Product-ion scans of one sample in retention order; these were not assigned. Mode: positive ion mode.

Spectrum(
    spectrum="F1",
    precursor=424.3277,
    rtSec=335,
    MZ=[93.069,99.079,101.096,105.035,107.087,109.101,115.075,152.995,157.123,162.982,163.077,180.990,198.996,215.023,233.079,387.238],
    intensity=[16,13,13,16,13,13,54,26,100,22,17,46,13,18,15,52]
)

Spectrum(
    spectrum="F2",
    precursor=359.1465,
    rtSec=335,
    MZ=[105.034,106.037,109.101,147.044,148.049,149.060,150.063,163.075,164.078,179.003,191.068,202.109,209.063,215.023,285.066,359.149],
    intensity=[100,8,5,90,8,26,6,74,11,7,9,4,6,6,6,53]
)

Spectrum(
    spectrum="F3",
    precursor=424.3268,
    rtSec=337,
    MZ=[97.068,99.081,105.035,115.076,149.059,152.993,157.123,162.978,180.993,215.025,247.082,387.235],
    intensity=[21,20,32,52,20,17,100,15,54,36,13,53]
)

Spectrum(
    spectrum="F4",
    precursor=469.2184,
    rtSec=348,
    MZ=[117.069,119.086,149.060,168.064,184.071,233.077,241.121,259.130,260.135,261.109,262.112,263.078,267.059,277.143,285.062,303.157,304.164,467.253],
    intensity=[7,4,29,5,23,23,8,100,20,43,5,5,4,14,5,54,12,6]
)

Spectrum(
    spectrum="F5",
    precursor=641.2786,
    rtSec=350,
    MZ=[123.115,125.096,149.058,155.031,171.102,189.112,227.056,227.126,228.130,245.066,263.079,277.142,278.139,301.093,324.138,325.195,337.101,338.104,369.184,397.152,397.220,403.183,415.158,416.167,451.073,453.175,454.178,455.177,471.186,472.190,473.193,638.384,639.288,639.330,639.387,641.279],
    intensity=[3,3,5,5,4,5,6,55,8,8,26,4,3,9,10,4,21,8,3,4,3,3,13,3,3,69,18,3,37,12,5,3,3,4,3,100]
)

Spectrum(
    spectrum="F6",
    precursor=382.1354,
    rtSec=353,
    MZ=[105.032,107.086,121.026,123.115,148.998,163.074,168.036,176.992,195.004,197.012,213.034,214.041,215.018,243.091,259.086,335.143,336.141,355.180],
    intensity=[23,13,16,21,21,12,17,48,64,17,100,13,14,12,13,29,13,13]
)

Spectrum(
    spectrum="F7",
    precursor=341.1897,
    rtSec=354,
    MZ=[105.032,106.036,133.099,149.058,163.074,164.076,215.021,259.165,269.138,285.127,341.189],
    intensity=[100,5,3,4,94,4,3,3,3,6,34]
)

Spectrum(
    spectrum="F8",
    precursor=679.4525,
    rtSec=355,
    MZ=[335.216,337.101,338.102,341.185,363.116,364.117,365.131,366.135,367.150,367.195,677.429,679.452],
    intensity=[1,12,2,1,3,1,26,6,1,1,1,100]
)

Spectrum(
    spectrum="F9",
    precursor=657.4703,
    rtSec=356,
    MZ=[59.051,99.078,115.075,117.090,123.077,149.061,157.122,175.132,185.113,227.126,233.171,263.078,291.217,335.209,337.102,338.097,339.114,341.189,342.191,345.168,347.174,359.198,367.180,369.189,370.195,377.211,383.235,654.346,655.308,655.354],
    intensity=[6,6,6,100,5,4,8,45,4,16,23,5,5,8,11,6,5,67,14,5,9,5,12,13,7,4,5,9,8,12]
)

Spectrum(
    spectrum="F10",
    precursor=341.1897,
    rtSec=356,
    MZ=[105.032,106.035,149.060,161.057,163.074,164.077,269.134,341.189],
    intensity=[100,7,6,3,95,7,4,23]
)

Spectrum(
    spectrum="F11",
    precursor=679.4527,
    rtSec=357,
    MZ=[335.213,337.101,338.104,363.116,365.133,365.226,366.135,367.136,367.205,679.452],
    intensity=[1,10,2,1,22,1,4,1,2,100]
)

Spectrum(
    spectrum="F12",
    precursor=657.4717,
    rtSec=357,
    MZ=[99.081,107.083,115.074,117.090,118.093,125.095,135.100,157.119,175.131,189.111,190.952,195.957,213.967,227.125,233.172,247.081,311.123,337.104,341.124,341.191,342.129,345.132,351.184,359.137,360.142,367.207,369.193,371.207,387.202,397.220,415.221,469.041,469.235,617.336,619.211,639.327],
    intensity=[11,5,8,100,7,4,4,7,56,4,5,5,4,16,13,4,5,4,16,11,8,4,5,6,3,6,12,4,5,6,6,7,9,5,6,6]
)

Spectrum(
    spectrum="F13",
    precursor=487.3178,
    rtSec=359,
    MZ=[105.033,149.058,163.074,215.020,285.060,334.094,335.097,371.076,389.086,445.271,446.277,475.099,487.318],
    intensity=[3,5,1,1,1,12,1,1,1,4,1,2,100]
)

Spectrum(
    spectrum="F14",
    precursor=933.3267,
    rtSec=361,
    MZ=[469.041,619.216,620.219,621.217,637.226,638.229],
    intensity=[8,100,36,11,11,4]
)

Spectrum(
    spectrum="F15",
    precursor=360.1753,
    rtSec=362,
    MZ=[105.032,149.058,150.061,201.145],
    intensity=[31,100,11,4]
)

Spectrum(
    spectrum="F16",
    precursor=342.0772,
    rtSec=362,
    MZ=[77.038,95.048,105.032,106.035,149.057,150.061,150.982,163.073,168.993,176.996,194.973,195.007,212.981,220.986,230.991,238.997,257.008,265.010,283.022],
    intensity=[4,6,100,6,59,6,17,8,7,3,4,10,16,3,6,19,4,5,19]
)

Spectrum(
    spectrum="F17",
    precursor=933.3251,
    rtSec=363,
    MZ=[469.040,619.215,620.218,621.217,637.225,638.229],
    intensity=[8,100,36,11,11,4]
)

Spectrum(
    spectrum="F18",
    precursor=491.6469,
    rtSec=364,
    MZ=[105.032,106.035,149.057,150.060,178.999,197.009,215.019,267.049,285.060,334.091,335.094,345.058,371.074,372.079,389.085,475.098,476.102],
    intensity=[49,3,70,8,4,6,13,7,11,100,11,3,13,3,11,29,7]
)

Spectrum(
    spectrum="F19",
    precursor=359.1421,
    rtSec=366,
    MZ=[105.031,106.033,149.057,150.060,163.073],
    intensity=[46,3,100,7,12]
)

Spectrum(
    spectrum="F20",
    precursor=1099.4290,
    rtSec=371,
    MZ=[157.099,213.123,219.112,357.218,358.212,417.234,418.235,477.255,478.253,537.270,538.275,597.302,598.295,658.313,799.324,859.349,860.355,919.375,920.373,979.394,980.396,981.400,1039.410,1040.327,1040.417,1041.420,1042.414,1099.430],
    intensity=[1,1,1,1,1,2,1,2,1,2,1,1,1,1,1,1,1,2,1,5,2,1,15,1,7,3,1,100]
)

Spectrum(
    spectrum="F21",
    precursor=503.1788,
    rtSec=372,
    MZ=[105.031,149.056,150.060,193.081,282.077],
    intensity=[14,100,10,5,4]
)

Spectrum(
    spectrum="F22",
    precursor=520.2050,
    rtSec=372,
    MZ=[105.031,149.056,150.060,184.069,185.072,193.082,337.121],
    intensity=[12,100,10,62,4,7,4]
)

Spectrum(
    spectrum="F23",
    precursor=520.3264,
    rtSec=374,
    MZ=[124.998,149.056,184.069,185.072],
    intensity=[5,20,100,7]
)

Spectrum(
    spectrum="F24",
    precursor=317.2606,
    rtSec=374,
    MZ=[95.083,105.031,149.056,150.059],
    intensity=[3,40,100,11]
)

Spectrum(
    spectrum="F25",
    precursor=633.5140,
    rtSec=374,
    MZ=[83.086,97.099,105.030,111.114,121.100,123.113,125.092,137.128,141.123,149.055,149.127,150.060,151.106,153.123,155.139,161.126,167.141,175.141,179.139,189.110,189.157,193.154,227.121,245.220,253.247,255.153,263.231,279.227,281.240,282.243,299.251,300.256,319.179,337.095,373.216,397.208],
    intensity=[10,22,8,16,9,11,10,7,25,71,7,7,7,9,19,6,8,7,9,7,7,7,8,24,25,7,31,22,64,14,100,12,8,19,9,7]
)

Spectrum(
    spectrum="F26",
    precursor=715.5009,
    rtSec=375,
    MZ=[59.049,99.077,100.083,115.073,117.088,118.090,149.054,157.093,157.119,158.101,175.129,176.129,189.109,227.122,233.168,239.079,295.140,337.093,338.100,357.140,371.172,389.192,399.063,400.071,401.219,403.206,403.239,405.213,407.043,417.075,418.074,479.207,713.273,713.382,713.893],
    intensity=[5,5,4,12,100,13,7,4,5,4,56,5,3,4,21,10,6,10,5,4,5,4,22,4,4,4,6,4,4,20,4,3,3,9,5]
)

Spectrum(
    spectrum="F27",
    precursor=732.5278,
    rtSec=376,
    MZ=[99.077,115.072,117.088,131.067,133.088,149.057,157.097,157.118,171.098,175.129,176.134,233.169,239.076,251.172,291.208,295.138,337.096,349.248,365.134,373.179,407.045,416.056,433.196,434.064,435.079,437.072,493.221,523.151,553.240,613.257,614.270,673.278,674.283,715.498,729.411,732.529],
    intensity=[8,10,100,15,5,7,13,7,5,68,9,32,8,5,10,9,7,7,5,5,8,5,7,20,17,5,10,5,11,15,8,44,22,9,6,22]
)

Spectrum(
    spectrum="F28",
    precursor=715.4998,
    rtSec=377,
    MZ=[59.051,87.042,99.077,115.072,116.075,117.088,118.091,133.085,149.054,157.095,157.118,173.114,175.127,176.133,227.122,233.169,239.077,240.086,247.079,295.134,337.098,338.096,349.249,399.064,399.186,400.066,403.237,405.005,407.231,417.082,418.077,712.377,712.416,713.384,713.888],
    intensity=[5,5,15,17,6,100,12,8,5,11,21,7,57,8,8,24,7,5,6,9,6,7,5,18,10,6,10,8,5,17,6,6,7,21,7]
)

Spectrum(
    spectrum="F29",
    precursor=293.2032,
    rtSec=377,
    MZ=[93.068,95.048,101.021,105.031,110.972,128.982,146.994,149.048,151.109,156.973,160.987,165.001,167.057,174.988,178.997,185.044,187.059,192.997,197.008,205.014,211.006,215.017,215.053,229.067,231.049,231.086,233.028,233.064,245.062,247.078,249.059,253.133,267.047,267.067,285.058,293.202],
    intensity=[7,9,13,52,9,8,12,8,19,10,9,9,7,28,29,9,8,42,59,7,9,100,26,18,14,10,11,33,9,32,52,9,17,21,22,39]
)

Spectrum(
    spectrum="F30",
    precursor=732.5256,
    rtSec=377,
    MZ=[115.074,117.087,125.091,131.066,133.081,157.097,175.129,176.133,184.068,227.123,233.170,239.076,245.133,275.189,291.209,295.141,371.196,401.206,407.047,416.055,417.064,419.259,421.164,434.065,435.073,437.069,437.255,553.231,613.254,673.280,674.284,729.399,730.420,732.528],
    intensity=[19,99,21,21,11,19,100,14,13,28,58,13,15,10,21,14,13,11,11,18,12,11,14,33,21,10,11,14,25,52,10,10,11,33]
)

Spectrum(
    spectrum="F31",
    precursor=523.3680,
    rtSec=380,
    MZ=[97.060,99.078,104.105,105.030,109.100,115.072,117.088,149.053,157.080,157.118,158.119,163.071,164.072,184.068,185.070,189.010,215.015,261.101,262.103,285.056,291.185,305.090,306.095,311.189,329.183,331.049,333.190,337.261,347.199,403.163,404.162,409.113,410.118,520.320,521.195,521.268],
    intensity=[9,35,26,15,8,44,16,10,42,88,14,31,8,100,10,9,8,73,11,10,7,96,16,12,11,8,8,9,11,42,11,48,12,17,8,13]
)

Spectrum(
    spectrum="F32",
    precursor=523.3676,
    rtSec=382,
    MZ=[81.067,97.060,99.078,105.027,115.071,117.088,125.095,131.085,149.056,149.093,153.086,157.079,157.118,158.122,163.071,175.129,184.067,189.014,215.015,261.101,267.044,267.150,285.054,305.090,311.179,313.090,329.191,333.192,337.260,339.280,347.198,403.162,409.113,521.202,521.260,521.284],
    intensity=[11,8,40,9,35,10,7,7,33,8,7,27,100,14,18,7,36,11,9,22,7,6,7,32,13,7,26,10,11,7,12,13,19,11,13,14]
)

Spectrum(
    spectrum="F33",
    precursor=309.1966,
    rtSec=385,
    MZ=[123.040,179.103,193.116,194.119],
    intensity=[15,5,100,12]
)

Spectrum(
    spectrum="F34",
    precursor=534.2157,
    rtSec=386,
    MZ=[105.030,113.056,149.055,150.058,193.079,351.132],
    intensity=[9,4,100,11,10,3]
)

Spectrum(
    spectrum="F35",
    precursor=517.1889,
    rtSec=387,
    MZ=[105.030,113.056,149.055,150.058,193.079],
    intensity=[12,3,100,10,6]
)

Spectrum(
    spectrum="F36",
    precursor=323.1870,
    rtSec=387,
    MZ=[109.002,136.995,137.999,155.006,211.066],
    intensity=[10,100,4,14,4]
)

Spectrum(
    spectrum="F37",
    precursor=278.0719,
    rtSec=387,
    MZ=[77.035,95.044,100.987,105.031,106.032,113.055,118.998,145.013,149.054,160.987,163.023,164.025,178.996,179.998,181.033,197.005,215.015,216.019,233.027,249.059,259.045,267.044],
    intensity=[6,8,7,95,11,15,13,24,45,16,42,5,34,5,26,58,100,6,7,5,7,6]
)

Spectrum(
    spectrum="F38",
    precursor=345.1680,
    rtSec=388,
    MZ=[105.030,106.032,163.070,164.073,215.036,233.046,285.032,289.107,290.111,345.168],
    intensity=[70,7,58,7,7,17,3,41,6,100]
)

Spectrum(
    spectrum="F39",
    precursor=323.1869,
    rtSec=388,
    MZ=[109.001,136.995,137.999,155.005,211.066],
    intensity=[11,100,3,13,4]
)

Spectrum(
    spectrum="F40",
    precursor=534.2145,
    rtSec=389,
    MZ=[105.031,149.055,150.058,193.079,351.131],
    intensity=[10,100,10,10,4]
)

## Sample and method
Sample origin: Homo sapiens
Mass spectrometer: maXis
Preparation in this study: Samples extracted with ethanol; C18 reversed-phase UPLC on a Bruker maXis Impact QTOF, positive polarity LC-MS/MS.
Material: oral cavity swab
Method: C18 RP-UPLC maXis Impact positive mode
Clinical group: healthy late preterm infant
